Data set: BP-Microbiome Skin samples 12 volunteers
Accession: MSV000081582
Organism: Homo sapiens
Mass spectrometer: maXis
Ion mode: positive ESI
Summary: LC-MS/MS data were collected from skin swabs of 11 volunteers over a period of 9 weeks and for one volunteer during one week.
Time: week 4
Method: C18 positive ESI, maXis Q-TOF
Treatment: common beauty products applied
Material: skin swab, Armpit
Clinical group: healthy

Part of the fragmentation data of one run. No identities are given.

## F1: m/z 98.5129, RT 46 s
96.010 (41), 87.004 (100), 77.999 (16)

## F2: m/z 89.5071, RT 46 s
87.066 (5), 87.005 (100), 84.975 (36), 77.996 (35), 77.947 (40)

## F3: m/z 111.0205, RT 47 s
111.021 (22), 109.020 (16), 99.014 (100), 97.027 (21), 96.008 (20), 88.022 (25), 87.005 (63), 77.999 (30)

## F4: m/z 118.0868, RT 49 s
118.087 (100), 92.175 (13)

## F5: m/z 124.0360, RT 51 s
113.028 (86), 106.942 (100), 103.886 (44), 95.052 (73), 91.028 (95), 79.050 (74)

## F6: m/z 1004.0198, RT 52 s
947.037 (12), 945.966 (22), 944.977 (18), 943.991 (100), 930.974 (17), 922.018 (13), 917.900 (14), 855.496 (15), 820.175 (11), 786.868 (11), 785.029 (11), 742.718 (10), 731.309 (11), 703.955 (15), 674.863 (10), 637.877 (12), 621.164 (13), 500.072 (11), 453.952 (13), 373.829 (12), 283.070 (12), 84.078 (17)

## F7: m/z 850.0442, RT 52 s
850.054 (19), 808.992 (17), 808.001 (100), 807.398 (13), 758.950 (12), 749.728 (14), 695.578 (13), 675.964 (14), 655.962 (17), 471.949 (21), 445.101 (13), 436.931 (16), 431.955 (13), 414.923 (12), 414.801 (12), 370.968 (13), 357.966 (14), 348.975 (15), 328.972 (13), 307.987 (17), 254.968 (16), 228.909 (17)

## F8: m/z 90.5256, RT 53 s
88.022 (48), 87.007 (14), 79.020 (100)

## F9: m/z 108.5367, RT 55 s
96.018 (100), 87.003 (93), 77.001 (85)

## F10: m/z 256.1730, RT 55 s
256.176 (20), 241.882 (28), 239.258 (15), 239.203 (16), 239.150 (100), 239.092 (37), 235.018 (20), 234.994 (25), 212.081 (15), 197.129 (36), 195.122 (28), 167.073 (29), 157.046 (34), 141.122 (28), 133.083 (39), 115.036 (26), 110.902 (10), 101.055 (38), 85.104 (50)

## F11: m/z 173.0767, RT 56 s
173.077 (100), 155.102 (37), 143.998 (28), 105.034 (47), 101.942 (43), 95.083 (33), 95.050 (45), 85.964 (80)

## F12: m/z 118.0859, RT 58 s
118.086 (100), 83.006 (4)

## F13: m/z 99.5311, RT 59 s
97.029 (100), 87.895 (58), 87.007 (72)

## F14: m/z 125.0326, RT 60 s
125.030 (100), 84.961 (100)

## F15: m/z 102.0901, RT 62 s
102.090 (49), 97.027 (31), 91.029 (10), 88.022 (100), 84.959 (22), 79.018 (31)

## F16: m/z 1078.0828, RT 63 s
1039.899 (12), 944.970 (13), 943.945 (13), 858.866 (13), 850.427 (18), 789.994 (13), 768.899 (12), 738.979 (12), 624.006 (12), 595.576 (14), 590.763 (13), 574.784 (16), 508.002 (13), 461.005 (19), 210.056 (16), 157.115 (18), 157.082 (100), 157.051 (13), 156.876 (12), 153.026 (13), 152.068 (12), 130.118 (17)

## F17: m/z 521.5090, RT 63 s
510.012 (17), 500.774 (55), 498.494 (100), 462.137 (18), 458.954 (36), 453.951 (11), 417.149 (27), 413.923 (31), 407.911 (30), 398.705 (13), 363.960 (35), 361.991 (37), 346.950 (17), 257.986 (46), 250.909 (36), 146.069 (23), 101.035 (34)

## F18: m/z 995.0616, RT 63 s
924.047 (17), 922.121 (20), 922.010 (100), 921.771 (24), 918.804 (19), 892.672 (19), 881.819 (17), 813.986 (15), 795.782 (14), 790.997 (25), 789.997 (26), 746.406 (17), 715.802 (16), 657.342 (19), 605.695 (25), 572.955 (21), 564.852 (16), 413.919 (16), 391.919 (29), 248.938 (17), 161.029 (17), 135.007 (22)

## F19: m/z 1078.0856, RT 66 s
1013.903 (6), 933.541 (5), 930.058 (5), 912.320 (7), 882.640 (6), 811.096 (6), 805.885 (5), 791.022 (7), 781.863 (5), 721.964 (11), 719.818 (6), 619.941 (6), 600.111 (6), 454.829 (6), 414.736 (6), 410.883 (8), 179.049 (6), 159.057 (7), 158.967 (8), 158.144 (5), 158.081 (15), 157.084 (100)

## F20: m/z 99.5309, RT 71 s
90.529 (100)

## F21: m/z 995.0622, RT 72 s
924.024 (13), 923.001 (20), 922.000 (100), 858.982 (17), 805.146 (19), 789.996 (22), 783.709 (13), 759.070 (22), 707.678 (15), 698.632 (20), 665.953 (23), 636.667 (13), 617.814 (19), 579.799 (14), 566.971 (15), 530.006 (19), 525.777 (14), 494.933 (13), 257.928 (19), 255.978 (15), 249.921 (20), 229.938 (14)

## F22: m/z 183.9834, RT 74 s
178.998 (21), 177.983 (16), 162.009 (19), 159.968 (88), 154.938 (27), 149.056 (23), 143.998 (47), 143.958 (6), 142.972 (17), 142.037 (6), 141.960 (100), 140.068 (21), 137.061 (20), 131.975 (20), 126.981 (14), 125.984 (27), 123.082 (13), 114.953 (15), 113.969 (43), 100.933 (28), 97.969 (30), 97.057 (8)

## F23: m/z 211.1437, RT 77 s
211.144 (97), 195.123 (42), 194.953 (40), 184.154 (31), 174.991 (45), 172.847 (27), 164.047 (26), 162.024 (13), 153.056 (39), 149.057 (100), 125.985 (27), 109.100 (36), 98.058 (48)

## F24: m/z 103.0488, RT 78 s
103.047 (55), 84.957 (100)

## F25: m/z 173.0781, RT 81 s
173.076 (100), 162.004 (18), 157.083 (22), 155.010 (25), 149.936 (25), 148.981 (34), 136.929 (18), 131.927 (25), 128.131 (53), 120.038 (9), 119.960 (25), 118.065 (26), 104.012 (28), 90.904 (42), 88.983 (31), 84.962 (30)

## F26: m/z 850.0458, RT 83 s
850.044 (24), 809.006 (47), 808.004 (100), 696.983 (28), 696.008 (24), 675.991 (23), 644.587 (27), 642.383 (22), 593.424 (22), 583.975 (22), 563.956 (29), 533.040 (22), 503.394 (22), 451.954 (23), 432.947 (28), 410.988 (28), 351.105 (21), 309.996 (28), 283.037 (28), 247.923 (19), 227.926 (24), 227.081 (19)

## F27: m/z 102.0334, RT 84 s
89.024 (73), 88.027 (100)

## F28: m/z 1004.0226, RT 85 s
951.636 (9), 945.085 (16), 944.992 (49), 944.117 (16), 943.990 (100), 921.999 (14), 712.620 (14), 708.831 (14), 707.937 (9), 672.747 (17), 667.056 (9), 665.112 (15), 640.812 (12), 611.103 (14), 599.405 (16), 568.003 (17), 561.912 (9), 503.509 (14), 462.064 (21), 205.067 (13), 86.097 (23), 80.949 (17)

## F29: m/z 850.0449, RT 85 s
850.046 (16), 809.983 (16), 808.994 (24), 808.001 (100), 807.884 (13), 723.043 (15), 655.992 (13), 633.236 (17), 545.959 (13), 543.970 (13), 466.922 (17), 441.033 (15), 388.992 (14), 359.955 (18), 340.911 (13), 303.960 (15), 247.935 (13), 244.986 (13), 239.123 (16), 217.004 (24), 216.954 (13), 149.946 (13)

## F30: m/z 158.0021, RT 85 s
158.001 (100), 146.957 (9), 145.944 (22), 142.082 (26), 135.949 (19), 132.083 (33), 128.953 (32), 124.999 (30), 116.970 (10), 113.962 (48), 106.989 (53)

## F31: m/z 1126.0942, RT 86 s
1016.119 (14), 943.992 (23), 923.010 (17), 922.090 (13), 922.006 (90), 809.003 (12), 740.876 (15), 677.970 (13), 631.756 (13), 501.139 (14), 341.929 (16), 254.923 (13), 207.108 (15), 207.062 (26), 206.099 (32), 205.097 (100), 205.036 (14), 189.074 (26), 188.069 (75), 146.059 (16), 144.084 (15), 110.948 (14)

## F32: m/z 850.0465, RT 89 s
850.039 (41), 813.782 (12), 809.002 (17), 807.995 (100), 705.601 (14), 676.154 (11), 675.985 (21), 609.615 (14), 583.966 (11), 471.970 (12), 411.931 (11), 384.119 (11), 350.022 (14), 337.937 (13), 317.928 (15), 246.997 (16), 246.915 (10), 245.933 (14), 227.932 (12), 226.916 (11), 188.067 (11), 164.952 (11)

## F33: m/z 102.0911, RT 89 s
102.089 (92), 88.023 (70), 87.895 (42), 85.030 (26), 79.018 (100)

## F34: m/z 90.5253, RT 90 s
88.511 (47), 88.022 (41), 87.005 (100)

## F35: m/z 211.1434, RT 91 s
211.145 (100), 195.116 (73), 193.109 (38), 190.011 (59), 174.989 (45), 171.022 (61), 165.052 (53), 153.056 (50), 151.107 (45), 150.033 (40), 149.056 (34), 144.003 (40), 127.019 (18), 125.982 (26), 107.083 (48)

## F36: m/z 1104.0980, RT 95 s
1031.875 (6), 945.904 (7), 944.602 (6), 944.013 (16), 943.972 (10), 917.201 (6), 883.442 (8), 872.093 (6), 797.745 (6), 734.877 (7), 644.476 (9), 614.670 (7), 547.083 (7), 506.484 (7), 306.795 (6), 291.113 (7), 186.102 (8), 184.103 (19), 184.011 (9), 183.099 (100), 182.086 (7), 166.096 (6)

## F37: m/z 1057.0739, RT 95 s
1011.896 (35), 943.985 (49), 923.035 (35), 921.999 (100), 877.762 (41), 864.917 (36), 824.278 (32), 746.449 (37), 735.901 (40), 676.004 (37), 667.801 (38), 626.799 (31), 297.727 (38), 249.063 (36), 229.920 (46), 140.063 (34), 140.028 (32), 138.047 (38), 136.060 (32), 132.101 (45), 124.035 (39), 121.066 (34)

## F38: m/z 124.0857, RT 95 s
124.088 (100), 107.065 (34), 105.069 (50), 81.070 (66)

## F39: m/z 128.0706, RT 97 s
128.075 (100), 109.028 (46)

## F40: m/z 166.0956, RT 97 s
162.022 (44), 154.977 (29), 151.099 (52), 149.078 (38), 149.029 (33), 148.019 (34), 138.131 (39), 131.067 (46), 130.961 (32), 125.988 (52), 120.080 (100), 93.910 (55), 84.959 (60)

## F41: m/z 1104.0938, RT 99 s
1039.988 (5), 1027.493 (5), 973.642 (6), 959.957 (5), 946.957 (5), 943.982 (11), 801.731 (5), 722.824 (6), 714.914 (5), 698.616 (5), 600.744 (5), 370.998 (4), 283.157 (6), 185.039 (5), 184.118 (8), 184.100 (16), 184.019 (5), 183.098 (100), 182.078 (6), 181.089 (9), 180.063 (5), 119.112 (5)

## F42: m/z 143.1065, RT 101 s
143.110 (100), 136.947 (48), 127.102 (36), 125.984 (57), 125.095 (56), 115.940 (46), 108.090 (61), 101.073 (48), 84.961 (54), 84.041 (41)

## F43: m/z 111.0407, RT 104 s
99.012 (97), 97.025 (79), 96.012 (91), 88.020 (100)

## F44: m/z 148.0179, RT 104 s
132.062 (87), 131.073 (100), 130.010 (48), 129.048 (54), 120.082 (82), 87.051 (66)

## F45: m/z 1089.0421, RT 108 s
1068.932 (21), 961.159 (33), 945.000 (30), 837.912 (22), 757.411 (23), 754.755 (24), 685.735 (23), 627.850 (37), 571.909 (35), 550.735 (21), 548.908 (23), 517.975 (21), 499.379 (21), 415.028 (27), 297.933 (30), 249.142 (22), 170.080 (29), 168.038 (100), 167.094 (40), 167.042 (35), 166.047 (52), 151.016 (48)

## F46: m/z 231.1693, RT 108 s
231.169 (100), 199.110 (41), 196.764 (12), 196.145 (61), 194.956 (41), 189.113 (33), 187.128 (60), 185.159 (57), 184.106 (50), 145.064 (51), 142.125 (40), 124.086 (55), 116.073 (41), 115.074 (55), 97.098 (43), 87.101 (56)

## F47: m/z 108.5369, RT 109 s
98.513 (100), 87.005 (66), 77.002 (64)

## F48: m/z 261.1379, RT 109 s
261.136 (100), 249.192 (18), 245.098 (44), 228.052 (41), 227.111 (40), 222.945 (27), 214.945 (31), 156.093 (43), 144.992 (57), 143.998 (41), 132.108 (25), 130.046 (38)

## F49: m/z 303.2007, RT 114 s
303.204 (100), 288.781 (9), 286.193 (23), 268.181 (33), 250.150 (21), 226.162 (19), 225.162 (18), 220.049 (17), 195.095 (11), 184.072 (19), 178.061 (18), 172.119 (20), 171.111 (16), 158.094 (16), 157.811 (12), 157.026 (18), 151.109 (24), 148.073 (17), 113.069 (20)

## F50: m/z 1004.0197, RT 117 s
1000.969 (17), 944.997 (43), 943.991 (100), 922.009 (31), 898.861 (16), 873.616 (15), 841.276 (13), 811.120 (16), 804.758 (14), 772.935 (16), 740.006 (21), 737.591 (16), 676.341 (20), 670.980 (13), 648.935 (18), 586.751 (15), 360.925 (14), 341.117 (22), 290.076 (14), 265.068 (13), 260.117 (18), 80.943 (14)

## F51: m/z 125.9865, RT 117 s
116.009 (41), 108.042 (32), 102.031 (64), 84.961 (100), 84.078 (53), 79.876 (25)

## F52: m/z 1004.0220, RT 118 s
970.439 (18), 945.979 (17), 944.984 (29), 943.990 (100), 927.823 (15), 883.597 (14), 842.078 (16), 831.526 (14), 704.762 (18), 701.884 (16), 674.657 (14), 643.669 (18), 573.732 (16), 529.064 (16), 526.908 (14), 474.024 (20), 460.178 (21), 442.484 (15), 407.923 (19), 388.162 (19), 349.038 (23), 80.947 (19)

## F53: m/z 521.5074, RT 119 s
519.017 (54), 507.485 (100), 498.479 (52), 489.491 (46), 463.206 (48), 443.094 (44), 423.842 (58), 422.893 (58), 395.469 (43), 379.935 (44), 349.907 (44), 328.766 (44), 320.831 (62), 310.182 (54), 298.963 (41), 263.869 (43), 254.068 (49), 253.108 (40), 216.133 (42), 197.079 (51), 176.069 (39), 129.102 (58)

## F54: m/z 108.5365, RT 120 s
98.512 (100), 97.516 (19)

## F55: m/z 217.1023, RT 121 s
217.100 (100), 194.945 (10), 184.098 (26), 183.104 (16), 176.061 (20), 175.995 (18), 175.099 (22), 175.036 (24), 173.056 (22), 163.806 (8), 163.135 (12), 161.976 (34), 158.001 (20), 145.081 (15), 144.079 (44), 113.967 (18), 105.032 (10), 95.085 (26)

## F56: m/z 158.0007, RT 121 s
158.001 (8), 143.010 (34), 141.091 (37), 126.042 (40), 125.003 (36), 117.013 (39), 112.075 (44), 106.992 (100), 99.047 (22), 95.071 (32), 95.048 (11), 90.978 (37), 78.995 (33)

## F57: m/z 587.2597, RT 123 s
587.259 (61), 501.229 (24), 501.185 (32), 457.195 (22), 450.684 (28), 450.188 (22), 427.127 (21), 415.178 (25), 372.142 (26), 329.120 (23), 315.121 (25), 313.114 (100), 297.134 (31), 293.087 (23), 290.954 (23), 269.080 (21), 268.098 (21), 250.078 (32), 245.046 (21), 201.056 (23), 185.025 (47), 183.046 (49)

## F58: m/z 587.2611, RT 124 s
587.258 (47), 501.178 (20), 415.117 (26), 327.134 (29), 314.118 (30), 313.115 (100), 313.035 (26), 310.104 (32), 297.143 (33), 295.084 (17), 275.147 (19), 268.092 (19), 257.055 (19), 251.087 (19), 219.059 (18), 203.040 (20), 201.040 (20), 183.045 (30), 170.890 (17), 166.016 (20), 165.032 (20), 142.016 (19)

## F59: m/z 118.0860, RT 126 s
118.087 (100), 100.076 (17)

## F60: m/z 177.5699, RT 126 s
175.066 (37), 174.001 (14), 166.062 (100), 161.102 (16), 160.024 (14), 159.959 (11), 157.054 (23), 156.068 (18), 156.036 (14), 153.070 (18), 152.061 (19), 143.058 (15), 142.016 (17), 139.016 (13), 130.947 (11), 124.011 (14), 119.047 (12), 118.084 (12), 97.993 (14), 95.085 (15), 91.054 (18), 83.084 (14)
